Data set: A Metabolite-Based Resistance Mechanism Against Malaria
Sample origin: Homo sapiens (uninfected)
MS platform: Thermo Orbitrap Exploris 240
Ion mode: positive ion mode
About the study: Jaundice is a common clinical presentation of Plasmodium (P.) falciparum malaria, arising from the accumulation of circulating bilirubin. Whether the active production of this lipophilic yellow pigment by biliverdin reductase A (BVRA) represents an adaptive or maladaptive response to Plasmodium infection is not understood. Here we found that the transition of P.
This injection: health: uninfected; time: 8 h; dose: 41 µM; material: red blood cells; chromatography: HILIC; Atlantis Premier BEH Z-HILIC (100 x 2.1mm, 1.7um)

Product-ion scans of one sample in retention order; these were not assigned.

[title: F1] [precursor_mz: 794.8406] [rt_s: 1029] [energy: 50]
# Peak m/z;I
110.072;0.83
129.102;1.00
237.153;0.81
551.238;0.93
644.687;0.99

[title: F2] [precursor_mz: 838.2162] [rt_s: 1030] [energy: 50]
# Peak m/z;I
110.071;1.00
120.081;0.75
129.102;0.52
785.541;0.40

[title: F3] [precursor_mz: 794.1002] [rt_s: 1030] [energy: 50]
# Peak m/z;I
84.081;1.00
103.882;0.58
219.241;0.60
230.846;0.61

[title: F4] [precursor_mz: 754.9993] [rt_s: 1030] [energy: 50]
# Peak m/z;I
110.071;1.00
121.820;0.96
192.841;0.86

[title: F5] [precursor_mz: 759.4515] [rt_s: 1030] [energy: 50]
# Peak m/z;I
758.152;0.73
759.481;1.00
767.431;0.83
860.442;0.77
967.557;0.52
972.895;0.47
1527.812;0.54
2880.874;0.50

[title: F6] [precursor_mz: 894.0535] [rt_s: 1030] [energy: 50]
# Peak m/z;I
463.739;0.35
594.671;0.35
654.359;1.00
767.441;0.70
772.419;0.53
890.513;0.52

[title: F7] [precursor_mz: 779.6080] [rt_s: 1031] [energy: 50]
# Peak m/z;I
907.647;0.93
1626.446;0.83
3132.888;1.00

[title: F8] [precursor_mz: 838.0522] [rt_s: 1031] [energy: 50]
# Peak m/z;I
110.072;1.00
204.118;0.39
228.412;0.37
230.268;0.37

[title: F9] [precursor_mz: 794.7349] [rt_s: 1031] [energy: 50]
# Peak m/z;I
110.071;1.00
116.086;0.75
368.389;0.72
628.807;0.80
762.613;0.76

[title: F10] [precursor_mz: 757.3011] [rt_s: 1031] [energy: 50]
# Peak m/z;I
417.211;0.32
423.192;0.31
466.275;0.40
467.189;0.39
536.273;0.30
553.312;0.67
554.290;0.40
592.307;0.30
637.313;0.36
654.361;1.00
655.364;0.52
685.362;0.28
693.387;0.46
729.416;0.28

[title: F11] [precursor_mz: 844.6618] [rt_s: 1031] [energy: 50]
# Peak m/z;I
553.317;0.79
654.359;1.00
837.442;0.89

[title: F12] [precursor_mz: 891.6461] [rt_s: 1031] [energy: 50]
# Peak m/z;I
524.241;0.28
553.311;0.45
554.282;0.32
653.339;0.25
654.360;1.00
655.360;0.29
746.408;0.26
767.446;0.77
768.446;0.35
769.441;0.26
813.434;0.30
820.497;0.35
866.515;0.29
880.494;0.27

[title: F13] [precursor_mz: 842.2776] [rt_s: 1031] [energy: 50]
# Peak m/z;I
407.200;0.43
487.196;0.48
500.263;0.39
536.291;0.46
546.266;0.41
553.310;0.62
654.356;1.00
767.447;0.93

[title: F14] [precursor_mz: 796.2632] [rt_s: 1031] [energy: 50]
# Peak m/z;I
480.725;0.91
633.115;0.87
654.359;1.00

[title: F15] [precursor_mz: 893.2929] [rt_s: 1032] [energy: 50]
# Peak m/z;I
416.376;0.37
467.183;0.50
554.308;0.41
564.281;0.35
654.359;1.00
767.446;0.96
768.446;0.40
820.488;0.43
866.508;0.60
870.464;0.46

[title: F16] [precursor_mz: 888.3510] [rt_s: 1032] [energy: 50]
# Peak m/z;I
553.661;1.00

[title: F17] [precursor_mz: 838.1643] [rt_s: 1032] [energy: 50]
# Peak m/z;I
110.071;1.00
117.993;0.42
120.081;0.55
690.304;0.52

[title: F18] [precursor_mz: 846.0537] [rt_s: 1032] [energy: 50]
# Peak m/z;I
404.276;0.94
654.362;1.00

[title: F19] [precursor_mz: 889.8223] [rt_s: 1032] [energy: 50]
# Peak m/z;I
524.240;0.36
553.307;0.36
608.354;0.33
654.356;1.00
767.439;0.89
768.448;0.49
820.469;0.34
857.429;0.53
866.519;0.39

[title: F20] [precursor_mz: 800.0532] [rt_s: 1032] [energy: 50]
# Peak m/z;I
676.503;1.00

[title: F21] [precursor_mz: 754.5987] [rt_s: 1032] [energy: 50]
# Peak m/z;I
1169.978;0.97
2480.033;1.00

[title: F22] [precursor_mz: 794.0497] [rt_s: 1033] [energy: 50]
# Peak m/z;I
110.071;1.00
276.009;0.58
634.437;0.57
723.465;0.60
757.594;0.62

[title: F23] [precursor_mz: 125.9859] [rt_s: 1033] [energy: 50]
# Peak m/z;I
42.428;0.65
45.884;0.52
52.843;0.62
84.960;0.56
108.044;1.00

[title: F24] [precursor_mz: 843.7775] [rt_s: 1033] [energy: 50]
# Peak m/z;I
637.323;0.50
654.361;1.00
706.873;0.32
726.388;0.61
750.434;0.34
767.445;0.95
768.433;0.37
772.423;0.39
843.772;0.39

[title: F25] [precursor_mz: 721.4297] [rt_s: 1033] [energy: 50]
# Peak m/z;I
528.726;0.73
608.103;1.00

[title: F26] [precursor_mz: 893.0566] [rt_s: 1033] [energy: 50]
# Peak m/z;I
654.363;1.00
749.424;0.41
767.444;0.78
772.421;0.43
820.475;0.43
866.516;0.47

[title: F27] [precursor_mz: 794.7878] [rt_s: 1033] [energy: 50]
# Peak m/z;I
84.081;1.00
110.071;0.69
205.213;0.38
245.143;0.39
771.171;0.52

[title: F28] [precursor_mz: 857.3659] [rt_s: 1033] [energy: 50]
# Peak m/z;I
402.604;0.93
555.157;1.00

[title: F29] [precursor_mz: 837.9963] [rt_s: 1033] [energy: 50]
# Peak m/z;I
110.071;1.00
110.865;0.32
227.798;0.35
462.219;0.34
471.532;0.30

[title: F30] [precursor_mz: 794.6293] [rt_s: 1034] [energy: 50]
# Peak m/z;I
84.081;0.60
86.096;0.69
93.951;0.51
110.071;1.00
222.999;0.55
692.371;0.53
699.263;0.50
700.584;0.62

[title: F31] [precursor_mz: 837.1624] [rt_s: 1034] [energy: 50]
# Peak m/z;I
110.071;1.00
120.081;0.28
688.994;0.16
689.150;0.18

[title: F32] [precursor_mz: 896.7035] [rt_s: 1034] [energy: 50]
# Peak m/z;I
461.663;0.86
767.444;1.00

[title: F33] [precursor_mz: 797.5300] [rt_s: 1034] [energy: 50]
# Peak m/z;I
467.187;0.30
484.286;0.25
524.247;0.25
538.229;0.28
553.312;0.52
654.359;1.00
655.360;0.32
693.387;0.22
693.895;0.27
749.438;0.24
750.428;0.37
767.441;0.84
768.443;0.29
772.927;0.34

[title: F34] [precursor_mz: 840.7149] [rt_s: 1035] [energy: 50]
# Peak m/z;I
467.188;0.42
524.247;0.32
553.309;0.60
636.844;0.28
637.330;0.33
654.357;0.87
656.371;0.33
693.387;0.27
749.434;0.39
767.444;1.00
768.446;0.31
772.425;0.28
791.403;0.35
820.493;0.27

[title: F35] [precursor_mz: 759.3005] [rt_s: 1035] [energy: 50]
# Peak m/z;I
654.363;1.00

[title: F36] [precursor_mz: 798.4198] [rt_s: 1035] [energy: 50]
# Peak m/z;I
553.306;0.60
654.367;0.58
767.447;1.00

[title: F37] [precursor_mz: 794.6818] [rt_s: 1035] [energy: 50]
# Peak m/z;I
84.081;1.00
158.048;0.66
167.095;0.61
195.866;0.67
409.918;0.79
537.326;0.74
590.017;0.72
760.450;0.72

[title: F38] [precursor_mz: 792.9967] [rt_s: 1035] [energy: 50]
# Peak m/z;I
548.773;1.00

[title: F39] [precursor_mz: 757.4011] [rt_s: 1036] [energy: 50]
# Peak m/z;I
453.208;0.37
466.273;0.37
467.188;0.54
484.282;0.35
538.227;0.51
637.334;0.53
650.340;0.34
654.358;1.00
655.359;0.36
656.370;0.33
693.383;0.40
693.882;0.43
708.358;0.33
727.398;0.37

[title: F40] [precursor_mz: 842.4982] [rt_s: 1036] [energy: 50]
# Peak m/z;I
654.361;0.80
767.450;1.00

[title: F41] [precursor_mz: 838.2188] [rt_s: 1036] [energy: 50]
# Peak m/z;I
110.071;1.00
112.885;0.33
120.081;0.45
331.086;0.35
646.973;0.35

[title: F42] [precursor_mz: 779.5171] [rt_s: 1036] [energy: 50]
# Peak m/z;I
584.851;1.00

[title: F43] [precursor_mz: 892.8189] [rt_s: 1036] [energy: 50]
# Peak m/z;I
428.251;0.48
568.570;0.59
654.358;0.84
767.448;1.00
866.503;0.87

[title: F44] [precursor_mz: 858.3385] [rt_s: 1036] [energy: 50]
# Peak m/z;I
1048.611;0.74
1054.618;1.00
1263.821;0.66

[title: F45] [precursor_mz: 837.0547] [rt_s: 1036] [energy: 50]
# Peak m/z;I
110.071;1.00
129.103;0.19
229.832;0.22
350.821;0.17

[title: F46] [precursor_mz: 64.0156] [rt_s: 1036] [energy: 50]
# Peak m/z;I
40.572;0.90
49.843;1.00

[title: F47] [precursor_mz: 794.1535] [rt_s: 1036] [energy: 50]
# Peak m/z;I
110.071;1.00
177.151;0.53
200.783;0.55
340.850;0.61
655.687;0.61
712.982;0.56

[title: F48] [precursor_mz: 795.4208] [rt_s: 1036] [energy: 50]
# Peak m/z;I
110.072;1.00
135.240;0.72

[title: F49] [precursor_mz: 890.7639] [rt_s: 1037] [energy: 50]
# Peak m/z;I
466.277;0.25
467.189;0.30
524.246;0.24
553.308;0.40
637.334;0.29
654.357;0.97
655.361;0.33
749.445;0.31
767.441;1.00
768.449;0.43
772.427;0.25
772.930;0.24
820.482;0.24
866.515;0.31

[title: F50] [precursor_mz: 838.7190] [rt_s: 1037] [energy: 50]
# Peak m/z;I
838.927;1.00
1187.654;0.84

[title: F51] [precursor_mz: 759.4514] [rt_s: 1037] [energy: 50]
# Peak m/z;I
654.357;1.00

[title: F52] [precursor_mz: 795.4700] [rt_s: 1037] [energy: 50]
# Peak m/z;I
86.096;0.46
110.071;1.00

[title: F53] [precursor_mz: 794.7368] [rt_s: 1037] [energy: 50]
# Peak m/z;I
98.349;0.50
104.400;0.57
110.071;0.76
186.986;0.58
217.281;0.60
228.422;1.00
243.830;0.61

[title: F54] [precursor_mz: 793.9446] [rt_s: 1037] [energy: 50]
# Peak m/z;I
90.530;0.54
110.071;1.00
113.881;0.67
228.429;0.84
523.355;0.58

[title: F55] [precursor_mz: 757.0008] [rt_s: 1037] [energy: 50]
# Peak m/z;I
400.165;0.24
466.274;0.33
467.187;0.23
494.280;0.28
553.307;0.39
654.358;1.00

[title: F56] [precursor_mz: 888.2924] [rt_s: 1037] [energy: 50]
# Peak m/z;I
458.055;0.79
465.804;0.79
467.614;0.82
490.579;0.88
493.371;0.95
506.168;0.79
532.454;0.79
537.043;0.86
559.916;0.86
570.128;0.85
600.465;1.00
714.150;0.90
750.996;0.90
882.333;0.84

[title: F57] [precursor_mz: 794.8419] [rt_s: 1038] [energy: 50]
# Peak m/z;I
90.650;0.69
110.071;1.00
228.424;0.69
309.411;0.81
316.070;0.65
436.213;0.71

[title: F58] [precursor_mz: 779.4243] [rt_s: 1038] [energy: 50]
# Peak m/z;I
537.727;0.82
550.945;1.00
571.489;0.85

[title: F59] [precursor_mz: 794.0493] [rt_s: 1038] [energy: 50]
# Peak m/z;I
110.071;1.00
133.858;0.62
168.134;0.53
200.875;0.58
353.741;0.62
538.228;0.66

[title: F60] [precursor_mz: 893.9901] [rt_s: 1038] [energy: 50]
# Peak m/z;I
501.295;0.44
554.289;0.58
636.860;0.44
767.441;1.00
772.913;0.47
775.433;0.56
791.419;0.83
820.499;0.52
854.430;0.47
